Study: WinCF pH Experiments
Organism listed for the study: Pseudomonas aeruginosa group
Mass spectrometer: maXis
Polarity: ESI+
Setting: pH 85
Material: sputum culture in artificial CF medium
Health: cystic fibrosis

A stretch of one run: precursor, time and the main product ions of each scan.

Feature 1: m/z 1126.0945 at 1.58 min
118.067:133
146.056:122
188.074:204
189.076:138
196.094:133
205.096:999
205.130:151
206.101:266
287.142:107
1010.982:118

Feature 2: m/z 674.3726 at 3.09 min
185.166:234
213.160:422
216.099:999
217.106:235
331.128:636
357.173:230
375.186:210
376.197:217
445.192:408
463.222:230

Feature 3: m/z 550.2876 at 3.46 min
136.076:193
187.107:475
214.154:197
245.137:187
265.149:237
273.135:155
286.140:999
357.217:313
358.213:150
437.111:142

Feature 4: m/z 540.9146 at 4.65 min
152.998:340
215.051:131
352.947:999
354.946:711
379.033:454
381.027:547
409.199:131
413.295:182
538.922:307
540.915:231

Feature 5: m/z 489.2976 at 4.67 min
119.088:177
120.089:211
148.045:152
264.281:169
289.126:145
413.261:270
414.259:162
434.082:145
470.288:196
489.300:999

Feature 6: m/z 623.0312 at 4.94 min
111.081:212
375.245:218
414.002:193
437.192:265
464.820:199
476.000:277
477.991:280
513.102:218
540.007:448
623.034:999

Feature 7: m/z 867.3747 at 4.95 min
177.989:122
321.136:110
339.315:134
437.189:199
442.049:106
453.165:999
454.170:151
455.163:354
456.169:106
553.378:141

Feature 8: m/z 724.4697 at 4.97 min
101.080:119
285.175:107
295.218:107
416.022:126
424.810:107
437.195:999
438.192:155
453.155:182
605.921:124
647.520:201

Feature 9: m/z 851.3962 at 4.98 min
139.032:94
164.923:85
353.159:120
421.265:101
437.194:999
438.194:340
438.255:137
439.187:94
617.040:88
807.998:104

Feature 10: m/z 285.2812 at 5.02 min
106.086:999
113.061:149
135.086:149
161.131:129
195.144:127
207.210:159
244.267:175
268.268:211
270.279:649
277.862:143

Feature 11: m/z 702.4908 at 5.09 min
88.996:84
138.059:80
184.073:372
211.122:81
288.289:999
289.294:176
437.198:144
449.524:97
476.137:88
561.544:98

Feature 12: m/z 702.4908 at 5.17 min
184.073:513
185.075:159
286.278:115
288.117:106
288.291:999
289.295:234
289.343:96
299.081:88
366.819:90
510.387:119
